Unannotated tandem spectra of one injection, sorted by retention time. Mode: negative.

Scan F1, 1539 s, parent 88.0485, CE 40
61.1491 44
64.4605 45
74.1996 44
75.6348 45
88.0484 100

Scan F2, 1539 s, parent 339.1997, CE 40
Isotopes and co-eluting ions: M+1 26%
61.9882 10
82.8967 5
119.8335 5
183.0122 56
244.8130 5
336.2831 5
339.2009 100

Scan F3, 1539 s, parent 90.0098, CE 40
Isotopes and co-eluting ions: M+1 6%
56.6031 1
62.2696 1
71.5748 1
90.0097 100

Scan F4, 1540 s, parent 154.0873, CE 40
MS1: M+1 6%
52.0190 4
61.9882 9
66.0096 10
66.0346 4
85.0043 57
105.0238 4
110.0613 5
127.0260 100
154.0874 99

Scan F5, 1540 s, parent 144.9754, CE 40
65.7023 94
66.5296 100

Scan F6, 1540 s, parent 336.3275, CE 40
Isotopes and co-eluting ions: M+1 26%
120.8328 9
211.8091 12
274.8797 19
318.8880 19
336.3284 100

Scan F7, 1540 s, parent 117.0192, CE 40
99.9258 100

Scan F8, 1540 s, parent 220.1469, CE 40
55.0362 1
55.0443 1
148.0531 6
205.1234 28
220.1475 100

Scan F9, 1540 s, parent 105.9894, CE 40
59.9963 100
78.9591 55
81.0315 16

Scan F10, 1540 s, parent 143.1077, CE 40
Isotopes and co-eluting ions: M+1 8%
109.5982 100
125.3303 84

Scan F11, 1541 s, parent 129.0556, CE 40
58.8716 100
66.6933 98
106.8844 89
113.8872 100

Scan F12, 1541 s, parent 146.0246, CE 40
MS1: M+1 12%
59.6591 16
95.0902 17
116.4860 16
122.4288 18
132.7788 17
134.6362 17
146.0246 100

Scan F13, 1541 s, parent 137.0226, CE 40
62.0177 20
65.0014 41
117.0160 30
137.0234 100

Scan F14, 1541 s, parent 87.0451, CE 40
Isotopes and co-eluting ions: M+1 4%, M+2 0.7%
54.5941 3
84.3657 3
87.0451 100

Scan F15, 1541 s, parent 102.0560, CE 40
61.9882 72
73.0295 59
102.0561 100

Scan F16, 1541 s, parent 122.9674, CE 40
59.7597 19
78.9589 100
81.6786 20
84.7990 18
120.9195 23

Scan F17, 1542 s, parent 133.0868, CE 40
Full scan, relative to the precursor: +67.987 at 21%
50.8702 84
53.8867 78
54.6829 100
58.0423 88

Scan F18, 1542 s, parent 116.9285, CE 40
62.6054 5
67.1149 5
100.9259 100

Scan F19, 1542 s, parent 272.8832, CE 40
61.9882 23
99.9258 4
116.9285 100
254.8723 3
272.8834 32

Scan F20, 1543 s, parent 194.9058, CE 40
79.0190 3
107.0137 7
116.9286 4
117.9284 7
125.0241 8
135.0087 31
153.0069 4
153.0194 10
160.8927 4
177.8953 87
178.9036 9
181.0016 100

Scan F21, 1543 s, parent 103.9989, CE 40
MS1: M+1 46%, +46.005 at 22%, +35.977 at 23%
55.9272 94
63.0934 100
63.4154 90

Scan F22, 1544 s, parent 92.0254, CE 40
59.9672 7
60.9668 7
74.9907 24
75.9902 100
75.9944 14

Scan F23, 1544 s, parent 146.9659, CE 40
61.7042 11
61.9883 100
66.5086 11
69.4882 13
70.2174 13
86.3699 13
104.2630 11
129.8178 12

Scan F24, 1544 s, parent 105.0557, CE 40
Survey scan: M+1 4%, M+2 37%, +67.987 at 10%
59.0137 100
65.8748 50
79.9134 51

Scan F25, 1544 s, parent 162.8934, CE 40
56.9956 12
60.9926 2
61.9881 3
89.0427 2
116.9207 13
119.0504 2
122.9675 8
133.0661 8
135.0444 2
145.8907 5
147.0304 2
147.0814 2
162.8935 100

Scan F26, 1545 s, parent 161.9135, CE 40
61.9883 3
115.9207 100
161.9134 16

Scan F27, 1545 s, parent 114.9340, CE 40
71.0501 18
78.9711 9
97.9313 33
114.9342 100

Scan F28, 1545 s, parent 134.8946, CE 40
67.9789 5
90.9233 6
93.0345 12
107.0507 7
134.8947 100

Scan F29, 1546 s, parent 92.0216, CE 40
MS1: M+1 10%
59.9673 9
60.9667 10
74.9909 21
75.9902 100
75.9943 14
92.0212 12

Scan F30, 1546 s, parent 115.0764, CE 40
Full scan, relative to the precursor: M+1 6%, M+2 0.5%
53.6884 9
55.0201 10
61.6789 10
74.5078 9
99.9258 100
109.8174 11

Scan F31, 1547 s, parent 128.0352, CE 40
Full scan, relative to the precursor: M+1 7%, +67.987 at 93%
90.4847 37
109.8785 33
123.1400 39
128.0354 100

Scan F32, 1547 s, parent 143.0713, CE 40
65.0059 93
71.6933 100
89.7999 78
114.5699 76
115.2605 82
120.0640 96

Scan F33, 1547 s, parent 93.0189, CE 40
65.0396 100
73.0115 20
74.9909 47
76.9876 34

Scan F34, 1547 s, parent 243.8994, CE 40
61.9883 100
93.0346 6
138.0198 9
197.9068 23
243.8996 31

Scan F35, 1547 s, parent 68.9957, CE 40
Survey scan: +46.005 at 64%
65.9927 6
68.9957 100

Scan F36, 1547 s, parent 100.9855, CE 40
56.9955 100
61.9186 54
74.3389 59

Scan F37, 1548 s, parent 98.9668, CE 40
57.0345 100

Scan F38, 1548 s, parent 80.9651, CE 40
55.9953 4
78.9589 8
80.9651 100

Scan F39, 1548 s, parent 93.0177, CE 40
65.0394 100
73.0115 24
74.9908 81
76.9876 37

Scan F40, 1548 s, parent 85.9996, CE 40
69.5909 9
70.9291 6
74.6046 6
85.9996 100

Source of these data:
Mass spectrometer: Thermo Q Exactive HF-X Orbitrap
Preparation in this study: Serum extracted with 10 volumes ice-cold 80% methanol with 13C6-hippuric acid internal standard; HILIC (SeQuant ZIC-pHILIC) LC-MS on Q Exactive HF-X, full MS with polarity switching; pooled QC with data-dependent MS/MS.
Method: negative ion data-dependent MS/MS
Run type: pooled QC
Sample: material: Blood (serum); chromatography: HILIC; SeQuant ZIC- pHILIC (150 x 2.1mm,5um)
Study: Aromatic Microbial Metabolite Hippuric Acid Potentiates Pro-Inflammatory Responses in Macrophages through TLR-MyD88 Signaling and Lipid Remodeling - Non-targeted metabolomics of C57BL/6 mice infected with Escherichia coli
